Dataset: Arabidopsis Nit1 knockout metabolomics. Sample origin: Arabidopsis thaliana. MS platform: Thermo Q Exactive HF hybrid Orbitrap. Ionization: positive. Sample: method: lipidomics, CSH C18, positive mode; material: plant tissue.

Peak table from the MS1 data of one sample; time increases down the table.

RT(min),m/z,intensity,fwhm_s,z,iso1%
0.88,599.4103,1.8e6,5,1,41
0.88,370.2018,6.1e5,4,1,23
0.89,279.1019,9.5e5,3,1,22
0.90,244.2274,1.3e6,4,1,17
0.90,518.3248,1.5e6,6,1,32
0.95,316.2850,9.9e5,4,1,22
0.95,214.1021,1.0e6,34,-,-
0.96,327.2322,1.1e6,4,1,30
0.97,131.1293,1.2e6,4,-,-
0.97,316.2275,5.5e5,4,1,20
0.98,304.3003,7.4e5,3,1,21
0.99,200.2011,8.6e5,3,1,13
1.00,308.2563,5.4e6,3,1,19
1.00,268.2638,3.8e6,3,1,20
1.00,294.2067,9.2e5,3,1,22
1.01,480.3537,1.7e6,3,1,29
1.02,267.1859,1.8e6,9,-,-
1.03,422.3746,1.1e6,3,1,27
1.05,267.1727,1.2e6,3,1,15
1.05,367.2460,6.4e5,3,1,19
1.06,520.3406,5.2e6,2,1,28
1.06,149.0235,3.3e6,6,-,-
1.06,537.3043,8.1e5,3,1,35
1.07,383.2585,1.3e6,3,1,27
1.09,478.2934,7.1e5,3,1,28
1.09,392.3011,5.4e5,3,-,-
1.09,347.2432,5.3e5,3,1,18
1.09,364.2697,1.2e6,3,1,20
1.09,271.2271,9.0e5,5,1,18
1.10,286.2380,6.2e5,3,1,14
1.11,335.1256,3.3e6,2,1,20
1.11,599.4103,2.7e6,9,1,43
1.11,351.0998,7.4e5,2,1,18
1.12,318.3006,2.5e6,3,1,20
1.14,537.3040,6.6e5,3,1,30
1.15,520.3404,4.4e6,3,1,28
1.15,268.1941,2.2e6,3,-,-
1.15,340.2842,9.9e5,4,1,23
1.15,466.2933,9.8e5,3,1,28
1.15,184.0998,8.0e5,3,1,14
1.15,797.4458,7.8e5,3,1,39
1.16,277.2165,1.3e6,3,1,20
1.16,295.2272,8.6e5,3,1,20
1.16,347.2197,5.8e5,3,1,20
1.17,478.2933,5.5e5,3,1,31
1.19,397.2931,8.8e5,7,-,-
1.20,444.3088,1.6e6,3,1,24
1.20,486.3559,8.4e5,3,1,25
1.20,421.2329,6.2e5,3,1,15
1.20,357.3004,5.5e5,6,1,30
1.20,409.2741,2.8e6,4,1,29
1.20,317.1152,1.0e6,3,1,16
1.20,366.2642,7.3e5,4,1,28
1.20,579.2934,7.1e5,2,1,39
1.22,141.0006,2.8e6,32,-,-
1.23,674.4404,2.1e6,3,1,41
1.23,247.2272,6.5e5,3,-,-
1.23,308.2797,5.8e5,3,1,21
1.26,418.3532,5.1e6,3,1,25
1.26,488.2754,3.8e6,3,1,23
1.26,390.3219,2.6e6,4,1,23
1.26,355.2847,2.5e6,3,1,18
1.26,373.2953,2.0e6,4,1,24
1.26,510.2574,1.6e6,3,1,23
1.26,815.4562,1.0e6,2,1,41
1.26,411.2513,7.0e5,2,1,26
1.29,471.3801,5.9e5,3,1,26
1.31,372.3476,5.2e5,3,1,27
1.32,1045.3282,4.4e6,4,1,18
1.32,1045.0777,2.8e6,4,2,137
1.32,1045.8291,2.4e6,4,1,8
1.32,502.3170,1.3e6,3,1,34
1.32,1044.8266,1.2e6,5,-,-
1.32,530.3485,1.1e6,3,1,38
1.32,485.2903,6.8e5,3,1,33
1.33,260.2377,8.1e5,2,1,19
1.33,1049.0821,6.2e5,4,-,-
1.35,395.2772,1.6e6,3,-,-
1.35,1048.8316,6.0e5,4,2,106
1.37,272.2587,6.1e5,3,1,16
1.37,259.1477,5.5e5,20,-,-
1.38,496.3403,4.3e6,3,1,30
1.40,522.3562,5.1e5,3,1,29
1.41,409.2742,1.4e6,4,1,32
1.41,395.2773,3.5e6,3,1,25
1.41,418.3531,1.6e6,3,1,25
1.41,390.3219,1.5e6,3,1,21
1.41,454.2933,8.3e5,3,1,24
1.41,355.2847,5.7e5,3,1,35
1.41,784.4770,5.6e5,3,1,56
1.44,163.1330,1.3e6,2,-,-
1.45,332.3316,1.2e6,3,1,27
1.47,615.2461,5.5e5,3,1,54
1.49,367.2636,3.5e6,3,1,26
1.49,349.2530,8.2e5,3,-,-
1.49,300.2900,5.1e5,3,1,28
1.51,247.2094,8.6e5,2,1,16
1.52,228.2325,1.1e6,3,1,17
1.52,375.3221,6.8e5,3,1,23
1.52,619.4357,7.6e5,3,1,39
1.52,261.2428,7.0e5,2,-,-
1.52,403.2331,6.8e5,3,1,21
1.52,448.2912,6.5e5,2,1,26
1.52,522.3562,6.2e5,3,1,26
1.53,305.2479,1.0e6,7,-,-
1.55,293.2478,1.5e6,2,1,18
1.55,801.4771,1.1e6,3,1,47
1.56,678.4804,5.9e5,4,1,46
1.56,510.3561,4.2e6,3,1,27
1.56,590.4271,1.1e6,3,1,31
1.56,634.4531,9.2e5,3,1,41
1.57,676.4561,3.0e6,3,1,39
1.57,163.1330,1.3e6,8,-,-
1.58,149.0235,3.9e6,8,-,-
1.58,546.4010,1.1e6,3,1,32
1.59,583.4154,3.0e6,5,1,44
1.59,502.3744,1.2e6,3,1,34
1.59,458.3481,1.2e6,3,1,32
1.59,370.2956,1.2e6,3,1,24
1.59,242.2846,1.0e6,3,1,20
1.59,375.2511,1.4e6,3,1,22
1.59,414.3219,1.1e6,3,1,28
1.60,299.2584,1.2e6,4,1,21
1.60,344.3164,8.4e5,4,1,20
1.60,799.4614,7.3e5,4,1,49
1.61,784.4770,7.5e5,3,1,53
1.61,284.3315,6.1e5,3,1,21
1.63,702.4718,2.5e6,5,1,40
1.63,375.3221,1.6e6,2,1,24
1.63,671.2728,6.6e5,3,1,54
1.63,172.1334,5.8e5,3,-,-
1.66,427.2671,2.0e6,7,1,25
1.66,422.3117,1.4e6,6,1,25
1.67,375.2683,2.2e6,3,1,32
1.67,450.3430,8.6e5,6,1,29
1.67,314.2693,7.1e5,3,-,-
1.67,560.4320,6.0e5,3,1,42
1.67,393.2793,4.4e6,3,1,29
1.67,532.4003,7.9e5,3,1,35
1.68,398.3271,8.5e5,2,1,27
1.68,391.2251,7.1e5,3,1,21
1.69,370.2957,3.5e6,3,1,23
1.69,353.2691,1.9e6,2,1,22
1.69,163.1330,1.4e6,14,-,-
1.70,149.0236,4.6e6,9,-,-
1.70,141.0006,3.2e6,13,-,-
1.70,214.1021,1.1e6,19,-,-
1.70,660.4246,1.8e6,3,1,42
1.70,692.4509,5.2e5,3,1,47
1.71,127.5864,7.3e5,3,-,-
1.71,590.2971,6.9e5,4,1,29
1.71,600.3265,5.2e5,3,1,31
1.71,127.5894,5.0e5,3,-,-
1.73,530.3487,1.1e6,3,1,34
1.73,485.2904,5.7e5,3,1,41
1.74,372.3476,6.2e5,3,1,22
1.74,325.2352,5.1e5,3,1,19
1.75,174.1280,4.3e6,3,1,12
1.78,674.4404,6.1e5,8,1,45
1.79,786.4928,7.3e5,3,1,41
1.83,149.0236,4.1e6,5,-,-
1.84,401.2843,5.5e5,3,1,38
1.87,812.5085,1.1e6,4,1,54
1.87,375.2687,6.3e5,3,1,28
1.87,468.3899,5.6e5,2,1,29
1.88,424.3636,7.4e5,2,1,21
1.88,529.3279,1.2e6,3,-,-
1.88,336.3112,1.0e6,2,1,18
1.88,380.3373,9.5e5,3,1,25
1.88,275.2585,6.1e5,3,1,17
1.88,292.2848,5.3e5,2,-,-
1.89,149.0235,4.2e6,4,-,-
1.89,523.2464,1.7e6,3,1,35
1.89,572.3954,1.2e6,3,1,49
1.89,337.2013,1.1e6,3,1,20
1.89,666.4352,6.1e5,3,1,36
1.90,163.1330,1.3e6,8,-,-
1.90,435.2897,6.5e5,4,1,32
1.93,214.0803,1.2e6,15,-,-
1.94,149.0236,4.9e6,5,-,-
1.94,770.4614,1.2e6,2,1,41
1.95,579.3664,1.7e6,3,1,36
1.95,574.4112,1.5e6,3,1,40
1.95,602.4441,1.4e6,3,1,42
1.96,163.1330,1.4e6,3,-,-
1.98,485.2905,1.5e6,3,1,39
2.00,285.2217,6.3e5,6,1,22
2.01,786.4930,7.0e5,3,1,44
2.02,439.3578,8.2e5,2,1,25
2.04,149.0236,5.0e6,4,-,-
2.04,377.2667,1.2e6,3,1,23
2.05,259.2060,3.1e6,3,1,20
2.05,617.4210,1.4e6,15,1,44
2.05,756.4451,5.7e5,3,1,46
2.06,797.4462,6.5e5,3,1,49
2.07,704.4875,3.8e6,4,1,44
2.07,530.3485,1.8e6,3,1,36
2.07,507.2724,1.1e6,3,1,33
2.07,502.3169,8.1e5,3,1,35
2.08,485.2904,8.8e5,3,1,32
2.11,255.2321,1.3e6,3,1,18
2.11,300.2901,8.1e5,3,1,19
2.11,479.3526,7.4e5,3,1,34
2.11,537.3559,6.8e5,3,1,36
2.12,623.4080,3.4e6,4,1,39
2.12,524.3719,1.3e6,3,1,26
2.12,339.3051,5.8e5,3,1,33
2.12,420.3840,5.2e5,3,1,32
2.12,357.3156,6.9e5,3,1,28
2.13,646.4845,5.6e5,4,1,46
2.15,393.2406,5.2e5,3,-,-
2.15,372.3112,2.9e6,3,1,21
2.15,684.4223,1.4e6,3,1,39
2.15,355.2847,1.2e6,3,1,23
2.15,400.3426,6.1e5,3,1,23
2.15,263.2371,5.4e5,3,-,-
2.16,662.4402,4.7e6,3,1,42
2.17,706.4042,6.4e5,4,1,43
2.18,600.4179,5.2e6,3,-,-
2.18,565.4049,3.4e6,3,1,43
2.18,181.1225,1.4e6,3,1,15
2.20,507.2724,7.2e5,6,1,36
2.20,485.2905,6.3e5,3,1,35
2.21,376.2638,5.1e5,3,-,-
2.22,141.0006,3.3e6,41,-,-
2.22,720.4825,8.3e5,5,1,43
2.24,650.4402,7.6e5,5,1,35
2.25,581.4000,7.0e5,3,1,51
2.27,214.1021,9.6e5,29,-,-
2.28,623.4078,3.2e6,3,1,43
2.28,260.2377,1.0e6,3,1,18
2.28,646.4844,8.1e5,3,1,46
2.28,438.3796,6.1e5,3,1,25
2.28,376.3062,5.1e5,3,1,34
2.29,565.4048,5.2e6,3,1,46
2.29,181.1225,2.8e6,3,1,12
2.29,801.4771,1.3e6,3,1,53
2.29,256.2637,2.8e6,3,1,16
2.30,427.3034,7.5e5,4,1,25
2.30,394.3533,6.6e5,3,1,21
2.30,350.3268,5.2e5,3,1,24
2.31,678.4352,1.2e6,2,1,41
2.31,387.2798,8.7e5,2,1,28
2.31,507.2722,8.4e5,2,1,29
2.31,530.3484,5.9e5,3,1,41
2.32,814.5239,1.6e6,4,1,47
2.32,420.3323,1.4e6,3,1,20
2.35,702.4717,8.0e5,7,1,40
2.36,312.3628,1.5e6,3,1,22
2.38,563.2661,7.9e5,4,1,44
2.39,424.2639,1.6e6,3,1,32
2.39,799.4612,7.1e5,2,1,56
2.39,354.3371,6.1e5,3,1,22
2.39,923.6166,5.9e5,2,2,90
2.39,681.3674,5.3e5,3,1,54
2.40,181.1224,3.3e6,3,1,12
2.40,599.4103,2.0e6,6,-,-
2.40,360.3476,1.7e6,3,1,23
2.40,163.1330,1.5e6,42,-,-
2.40,283.2059,8.2e5,3,2,41
2.40,315.2898,7.5e5,3,-,-
2.41,772.4769,2.5e6,3,1,39
2.41,794.4590,6.8e5,3,1,57
2.41,337.2717,6.2e5,3,1,20
2.42,822.4904,1.1e6,2,1,54
2.42,801.4760,3.5e6,2,1,53
2.42,497.3630,1.0e6,2,1,30
2.42,796.5219,6.3e5,3,1,54
2.44,433.3106,6.8e5,2,1,32
2.45,415.3000,2.1e6,3,1,35
2.45,1064.0953,7.2e5,15,1,25
2.46,284.3315,1.6e6,3,1,20
2.46,358.3320,8.2e5,2,1,22
2.46,660.4246,7.1e5,5,1,30
2.46,313.2740,1.2e6,3,1,21
2.46,330.3007,8.5e5,3,1,17
2.46,430.3897,6.8e5,3,1,30
2.49,680.4874,3.7e6,3,1,35
2.49,794.5062,5.9e5,2,1,43
2.50,799.4616,1.1e6,2,1,45
2.50,682.3650,8.4e5,3,1,30
2.51,654.3329,1.2e6,3,1,39
2.51,354.3372,1.1e6,3,1,21
2.52,758.4616,1.3e6,3,1,41
2.52,513.3582,1.1e6,2,1,43
2.52,399.3951,5.8e5,3,1,26
2.54,848.5060,7.5e5,4,1,47
2.54,400.3789,6.7e5,3,1,25
2.55,270.2795,6.9e5,3,1,17
2.55,234.2219,6.6e5,3,1,19
2.57,421.2545,7.0e5,5,1,24
2.57,415.2371,5.8e5,5,1,20
2.58,683.5445,2.9e6,3,1,46
2.58,745.5152,9.9e5,4,1,44
2.58,481.3681,8.5e5,2,1,34
2.58,369.2407,6.0e5,3,1,15
2.58,735.4874,5.7e5,3,1,45
2.59,313.2740,2.8e6,3,1,24
2.59,802.5238,7.6e5,3,1,52
2.60,660.4222,3.1e6,3,1,41
2.60,593.2767,2.7e6,3,1,35
2.60,682.4042,9.2e5,3,1,38
2.60,140.0684,7.3e5,3,-,-
2.60,768.4816,5.6e5,3,1,44
2.62,679.4191,2.6e6,2,1,36
2.62,674.4641,1.7e6,3,1,42
2.62,799.4616,1.5e6,3,1,48
2.62,639.4037,7.4e5,9,1,38
2.63,600.4175,3.2e6,5,-,-
2.63,801.4768,2.0e6,4,1,44
2.63,285.2216,8.4e5,4,1,26
2.63,150.3535,6.8e5,3,-,-
2.63,806.4589,1.7e6,3,1,45
2.64,214.1020,9.5e5,37,-,-
2.65,696.4821,1.0e6,2,1,29
2.65,828.4406,8.3e5,3,1,37
2.68,783.4666,1.6e6,3,-,-
2.69,131.1626,5.7e5,43,-,-
2.70,214.0777,1.2e6,76,-,-
2.70,349.2741,5.4e5,4,-,-
2.70,259.1477,5.2e5,7,-,-
2.70,163.1331,1.5e6,12,-,-
2.70,282.2219,5.3e5,2,1,24
2.74,790.5242,1.0e6,3,1,38
2.74,131.1626,6.0e5,5,-,-
2.75,654.4351,2.4e6,3,1,37
2.75,676.4174,9.1e5,3,1,34
2.75,666.4351,5.6e5,3,1,31
2.77,646.4845,1.3e6,4,1,48
2.77,623.4080,3.0e6,5,1,42
2.77,379.2824,1.8e6,3,1,22
2.77,565.4048,1.1e6,10,1,38
2.77,181.1225,8.7e5,6,1,12
2.78,678.4717,8.1e5,4,1,38
2.80,800.4656,5.5e5,8,-,-
2.81,783.4667,1.1e6,3,1,51
2.82,599.4103,3.6e6,3,-,-
2.83,748.4770,4.7e6,3,1,43
2.83,226.1805,4.1e6,2,1,14
2.83,408.3090,4.0e6,3,1,26
2.83,270.2431,2.6e6,2,1,17
2.83,770.4591,1.4e6,3,1,43
2.83,227.2121,7.4e5,3,-,-
2.83,473.4323,7.2e5,2,1,27
2.83,792.4409,7.0e5,3,1,41
2.83,430.3646,6.4e5,3,1,36
2.83,244.1912,1.1e6,2,1,12
2.83,208.1700,7.0e5,2,-,-
2.83,209.1541,5.1e5,2,-,-
2.85,409.3469,5.3e5,2,1,29
2.86,567.4209,7.6e5,4,1,53
2.87,379.2824,4.8e6,3,1,21
2.87,131.1630,6.4e5,4,-,-
2.87,799.4617,1.0e6,3,-,-
2.87,554.1770,7.0e5,2,1,39
2.87,357.3005,5.7e5,3,1,23
2.88,776.5085,8.7e5,2,1,46
2.88,374.3271,7.7e5,3,1,26
2.88,150.3536,5.8e5,3,2,9
2.89,636.4246,1.7e6,3,1,35
2.90,824.5476,1.2e6,4,1,48
2.90,815.4933,8.4e5,2,1,38
2.90,350.2547,6.6e5,135,-,-
2.90,803.4865,5.9e5,5,1,40
2.90,623.4080,2.1e6,3,1,37
2.91,646.4846,5.4e5,3,1,51
2.93,801.4783,3.9e6,4,1,47
2.93,780.5269,3.8e6,2,1,44
2.93,583.4369,3.7e6,2,1,41
2.93,796.5209,2.6e6,4,1,46
2.93,745.4897,2.0e6,2,1,55
2.93,802.5239,1.7e6,2,1,42
2.93,808.5582,1.1e6,2,1,59
2.93,760.4771,8.5e5,3,-,-
2.95,716.4872,6.4e5,3,1,50
2.96,328.3214,8.8e5,3,1,23
2.96,518.3695,6.3e5,2,1,35
2.96,734.4617,5.9e5,2,1,38
2.96,439.3577,5.4e5,2,1,42
2.96,778.5111,3.1e6,3,1,46
2.96,600.4166,2.7e6,3,-,-
2.96,283.2635,2.6e6,2,1,20
2.96,794.5348,2.4e6,5,1,42
2.96,850.5216,2.0e6,2,1,53
2.96,150.3535,8.9e5,2,-,-
2.96,181.1224,8.5e5,3,1,9
2.96,761.4830,7.5e5,6,1,47
2.96,599.4330,6.8e5,3,-,-
2.96,300.2900,6.6e5,3,-,-
2.96,150.3575,5.8e5,2,-,-
2.97,226.1804,4.1e6,2,1,15
2.97,270.2431,3.2e6,2,1,14
2.97,473.4320,1.1e6,2,1,29
2.97,430.3641,8.8e5,2,1,36
2.97,227.2121,7.5e5,2,-,-
2.97,193.1589,7.4e5,2,-,-
2.97,211.1696,7.2e5,2,-,-
2.97,581.4210,7.0e5,3,1,37
2.98,408.3089,3.0e6,3,1,26
2.98,208.1700,5.8e5,2,-,-
